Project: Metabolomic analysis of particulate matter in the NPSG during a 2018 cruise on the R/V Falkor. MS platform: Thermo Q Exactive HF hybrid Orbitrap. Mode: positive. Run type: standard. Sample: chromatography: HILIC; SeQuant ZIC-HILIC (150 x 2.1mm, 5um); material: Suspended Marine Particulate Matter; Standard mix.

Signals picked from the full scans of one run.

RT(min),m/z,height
3.26,163.098,1.0e5
3.26,179.143,8.8e4
3.26,236.149,7.8e4
3.26,103.087,6.7e4
3.26,127.112,6.4e4
3.26,153.077,5.8e4
3.28,362.217,2.0e5
3.28,203.139,1.3e5
3.28,521.050,8.5e4
3.28,178.123,8.5e4
3.28,246.134,7.7e4
3.28,243.207,6.9e4
3.28,422.275,5.9e4
3.28,102.047,5.8e4
3.29,267.159,1.3e5
3.29,116.119,7.2e4
3.31,279.159,7.1e4
3.31,343.174,6.9e4
3.32,519.052,1.8e5
3.32,607.984,1.2e5
3.32,609.982,9.8e4
3.32,262.129,9.8e4
3.32,91.042,7.8e4
3.32,376.197,5.7e4
3.34,167.120,2.2e5
3.34,144.081,1.2e5
3.34,151.123,8.4e4
3.34,199.181,6.0e4
3.34,378.249,5.5e4
3.35,234.185,6.7e4
3.35,196.097,6.5e4
3.35,581.218,6.2e4
3.37,273.170,8.2e4
3.37,167.143,7.6e4
3.37,267.121,5.1e4
3.38,304.212,8.5e4
3.38,202.108,6.9e4
3.38,337.205,6.4e4
3.38,102.128,6.3e4
3.40,223.060,1.2e5
3.40,420.259,1.1e5
3.40,142.123,6.9e4
3.40,232.191,5.2e4
3.40,297.049,4.9e4
3.41,175.112,7.2e4
3.41,154.080,7.1e4
3.41,253.128,7.0e4
3.41,148.087,5.8e4
3.41,289.165,5.4e4
3.41,128.082,5.4e4
3.43,311.185,8.3e4
3.44,285.132,7.2e4
3.46,93.045,7.3e4
3.46,203.092,6.8e4
3.46,103.087,6.5e4
3.46,313.044,5.8e4
3.46,132.965,5.0e4
3.49,150.091,1.2e5
3.49,378.249,7.7e4
3.49,235.068,6.5e4
3.49,434.275,4.9e4
3.49,124.004,4.8e4
3.50,163.098,6.1e4
3.52,139.050,3.1e5
3.52,273.095,1.5e5
3.52,113.035,7.6e4
3.52,243.207,6.8e4
3.52,251.164,6.4e4
3.52,196.097,6.2e4
3.52,84.056,6.2e4
3.53,195.081,1.0e5
3.53,159.065,1.0e5
3.53,187.144,8.0e4
3.53,422.275,5.6e4
3.55,176.092,2.9e5
3.55,141.054,1.1e5
3.55,294.191,1.0e5
3.55,256.264,8.0e4
3.55,374.217,7.5e4
3.55,233.150,7.0e4
3.55,264.181,6.9e4
3.55,424.254,6.2e4
3.55,175.112,6.2e4
3.55,346.186,6.1e4
3.55,338.181,6.0e4
3.55,221.064,5.6e4
3.55,225.021,4.8e4
3.56,408.259,9.4e4
3.56,173.117,8.7e4
3.56,217.057,8.2e4
3.56,360.201,7.6e4
3.56,434.239,5.6e4
3.58,410.238,9.3e4
3.58,216.123,6.3e4
3.58,161.132,6.1e4
3.58,274.201,5.8e4
3.58,83.086,5.1e4
3.59,182.118,1.0e5
3.59,154.123,6.6e4
3.59,272.149,5.9e4
3.59,396.037,5.5e4
3.59,101.108,5.2e4
3.59,228.159,4.5e4
3.61,194.067,1.4e5
3.61,392.288,6.2e4
3.61,330.191,5.0e4
3.62,317.159,6.7e4
3.62,137.133,5.1e4
3.64,115.123,6.3e4
3.64,105.045,6.2e4
3.64,84.056,5.5e4
3.65,188.038,7.7e4
3.65,136.087,5.5e4
3.67,267.086,9.8e4
3.67,79.042,5.8e4
3.68,374.020,2.8e5
3.68,112.087,7.2e4
3.68,422.238,7.1e4
3.68,331.175,6.6e4
3.70,126.091,1.5e5
3.70,285.097,9.4e4
3.70,204.087,7.8e4
3.70,329.196,5.8e4
3.70,458.882,5.7e4
3.71,332.170,6.6e4
3.71,122.105,5.2e4
3.73,123.684,6.9e4
3.73,124.397,6.0e4
3.73,297.049,5.9e4
3.73,96.089,5.6e4
3.73,203.092,5.5e4
3.74,119.061,1.4e5
3.74,315.301,7.0e4
3.76,126.044,2.8e5
3.76,181.127,1.4e5
3.76,96.045,8.5e4
3.76,424.254,6.3e4
3.76,229.155,5.9e4
3.77,336.202,3.6e5
3.77,154.086,2.6e5
3.77,241.068,1.2e5
3.77,140.082,1.0e5
3.77,183.028,7.8e4
3.77,283.116,7.7e4
3.77,246.134,7.5e4
3.77,143.107,6.6e4
3.77,193.142,6.6e4
3.79,172.097,2.8e5
3.79,83.050,8.0e4
3.79,360.238,6.2e4
3.79,187.144,6.1e4
3.80,275.149,7.3e4
3.80,136.076,5.3e4
3.82,277.199,7.6e4
3.82,390.248,6.6e4
3.82,244.191,5.8e4
3.83,172.133,8.1e4
3.83,479.192,6.9e4
3.83,319.194,6.6e4
3.83,189.113,6.0e4
3.83,335.189,5.8e4
3.83,348.238,5.5e4
3.83,227.292,5.0e4
3.85,273.088,2.8e5
3.85,257.138,1.4e5
3.85,189.123,1.1e5
3.85,450.270,6.2e4
3.85,124.004,6.0e4
3.85,299.185,5.7e4
3.86,246.170,1.7e5
3.86,207.138,9.2e4
3.86,315.180,8.6e4
3.86,392.288,6.4e4
3.86,274.201,6.3e4
3.86,228.159,6.3e4
3.86,295.191,6.1e4
3.86,338.181,5.9e4
3.86,135.067,5.8e4
3.86,96.056,5.5e4
3.88,339.130,2.7e5
3.88,320.207,2.3e5
3.88,579.137,1.8e5
3.88,331.100,9.7e4
3.88,115.087,8.2e4
3.88,290.086,7.5e4
3.88,357.191,7.5e4
3.88,316.212,6.9e4
3.88,224.128,6.8e4
3.88,259.118,6.6e4
3.88,106.065,6.3e4
3.88,276.108,6.3e4
3.88,175.112,6.2e4
3.88,218.102,6.2e4
3.88,424.254,5.8e4
3.88,164.107,5.7e4
3.89,167.154,7.0e4
3.89,116.118,6.6e4
3.89,354.212,5.8e4
3.91,108.081,5.6e4
3.92,173.117,6.8e4
3.92,404.228,5.4e4
3.94,202.108,1.2e5
3.94,284.295,8.2e4
3.94,251.164,7.5e4
3.94,234.185,7.3e4
3.94,157.170,6.5e4
3.94,519.088,6.5e4
3.94,128.082,6.5e4
3.94,142.123,5.7e4
3.94,244.118,5.7e4
3.94,212.074,5.4e4
3.94,226.936,5.1e4
3.95,292.175,2.3e5
3.95,210.112,8.0e4
3.95,207.102,7.8e4
3.95,279.159,7.2e4
3.95,199.181,6.4e4
3.95,216.123,6.1e4
3.95,434.238,5.5e4
3.97,184.105,6.4e4
3.97,244.191,6.2e4
3.97,73.532,5.8e4
3.98,318.155,7.3e4
3.98,205.122,6.2e4
3.98,163.098,6.1e4
3.98,360.238,5.7e4
3.98,362.181,5.5e4
3.98,259.154,5.2e4
4.00,251.991,3.2e5
4.00,197.154,1.3e5
4.00,151.087,1.1e5
4.00,163.112,1.0e5
4.00,376.196,7.5e4
4.00,197.081,7.4e4
4.00,290.269,6.8e4
4.00,289.164,6.4e4
4.00,187.144,6.3e4
4.00,348.238,5.6e4
4.01,241.003,8.0e4
4.03,278.212,7.4e4
4.03,153.077,5.8e4
4.03,138.099,5.3e4
4.04,196.133,7.0e4
4.04,219.134,6.6e4
4.06,259.100,9.6e4
4.06,84.056,6.8e4
4.06,148.087,5.9e4
4.06,225.021,5.6e4
4.06,337.205,5.0e4
4.08,181.170,2.0e5
4.08,87.056,9.1e4
4.08,256.263,7.9e4
4.08,264.180,7.1e4
4.08,313.045,6.6e4
4.08,102.128,6.2e4
4.08,346.186,6.0e4
4.08,332.170,5.5e4
4.09,273.095,7.3e4
4.09,454.265,5.2e4
4.09,237.112,5.1e4
4.09,267.122,5.1e4
4.09,228.159,4.9e4
4.11,137.059,3.2e5
4.11,188.038,1.4e5
4.11,386.042,1.1e5
4.11,225.123,5.6e4
4.11,106.066,5.5e4
4.11,218.103,5.5e4
4.12,388.036,2.1e5
4.12,130.050,6.0e4
4.12,449.089,5.6e4
4.12,64.016,5.5e4
4.14,139.053,1.7e5
4.14,221.117,6.2e4
4.14,147.080,5.9e4
4.14,120.033,5.4e4
4.14,244.118,5.0e4
4.14,331.175,4.2e4
4.15,135.067,5.0e4
4.17,140.079,4.5e4
4.20,126.103,5.4e4
4.21,422.275,5.6e4
4.23,143.070,8.4e4
4.23,316.088,5.7e4
4.23,157.170,5.3e4
4.23,404.264,5.1e4
4.23,103.087,5.1e4
4.24,315.096,1.5e5
4.24,434.238,5.0e4
4.24,260.186,4.4e4
4.26,227.091,4.3e4
4.27,184.097,4.1e4
4.27,271.190,4.0e4
4.29,100.040,5.4e4
4.30,135.067,5.6e4
4.30,192.102,5.2e4
4.32,84.081,5.7e4
4.32,163.098,4.8e4
4.33,183.160,5.6e4
4.33,376.197,5.4e4
4.33,272.186,4.9e4
4.33,83.086,4.8e4
4.33,226.107,4.7e4
4.35,116.118,5.0e4
4.36,176.092,2.2e5
4.36,154.975,8.5e4
4.36,113.096,8.1e4
4.36,256.060,7.4e4
4.36,438.270,7.0e4
4.36,228.159,4.8e4
4.38,215.033,1.7e5
4.38,373.093,1.5e5
4.38,354.051,8.1e4
4.38,213.999,7.4e4
4.38,127.112,7.1e4
4.38,434.238,6.3e4
4.38,159.117,6.3e4
4.38,198.080,5.9e4
4.38,380.192,5.7e4
4.38,424.254,5.7e4
4.38,316.212,5.1e4
4.38,163.133,5.1e4
4.39,357.098,1.0e5
4.39,173.081,7.9e4
4.39,338.181,6.4e4
4.39,161.133,4.6e4
4.42,114.066,8.2e4
4.44,197.086,8.1e4
4.44,337.205,7.0e4
4.47,142.123,4.9e4
4.50,354.212,6.6e4
4.50,332.170,6.3e4
4.50,360.238,5.8e4
4.50,283.115,5.4e4
4.50,225.021,3.9e4
4.52,224.095,7.6e4
4.52,114.055,5.2e4
4.52,166.072,4.9e4
4.52,163.062,4.5e4
4.54,235.100,5.9e4
4.54,297.050,5.3e4
4.54,108.081,5.1e4
4.54,317.159,5.0e4
4.54,271.116,4.9e4
4.54,163.098,4.7e4
4.54,273.170,4.3e4
4.55,172.123,1.6e5
4.55,122.105,5.7e4
4.55,348.238,5.1e4
4.55,218.102,4.6e4
4.57,172.133,5.1e4
4.57,366.249,5.0e4
4.57,164.107,4.7e4
4.57,136.087,4.4e4
4.61,82.066,1.3e5
4.61,96.045,7.3e4
4.63,259.118,5.7e4
4.64,160.097,2.0e5
4.64,343.150,1.0e5
4.64,112.084,7.6e4
4.64,434.238,6.1e4
4.64,212.074,5.7e4
4.64,216.123,5.5e4
4.64,237.112,5.5e4
4.64,126.103,5.5e4
4.64,96.089,5.4e4
4.64,138.099,4.6e4
4.66,167.093,1.0e5
4.66,89.071,1.0e5
4.66,85.077,1.0e5
4.66,266.160,8.9e4
4.66,128.082,8.4e4
4.66,168.088,8.2e4
4.66,115.123,7.7e4
4.66,228.131,7.5e4
4.66,112.087,7.4e4
4.66,198.149,7.1e4
4.66,196.097,6.9e4
4.66,64.017,5.7e4
4.66,272.149,5.6e4
4.66,163.098,5.5e4
4.66,382.207,5.2e4
4.66,103.087,5.2e4
4.67,302.160,1.0e5
4.67,156.049,8.2e4
4.67,183.028,5.5e4
4.70,390.212,8.0e4
4.70,354.212,6.1e4
4.70,106.065,5.8e4
4.70,317.159,5.4e4
4.70,243.159,5.1e4
4.70,448.254,5.0e4
4.72,304.175,1.9e5
4.72,158.118,1.7e5
4.72,215.106,1.3e5
4.72,176.035,1.1e5
4.72,101.108,9.3e4
4.72,180.096,8.1e4
4.72,243.207,6.8e4
4.72,278.212,5.8e4
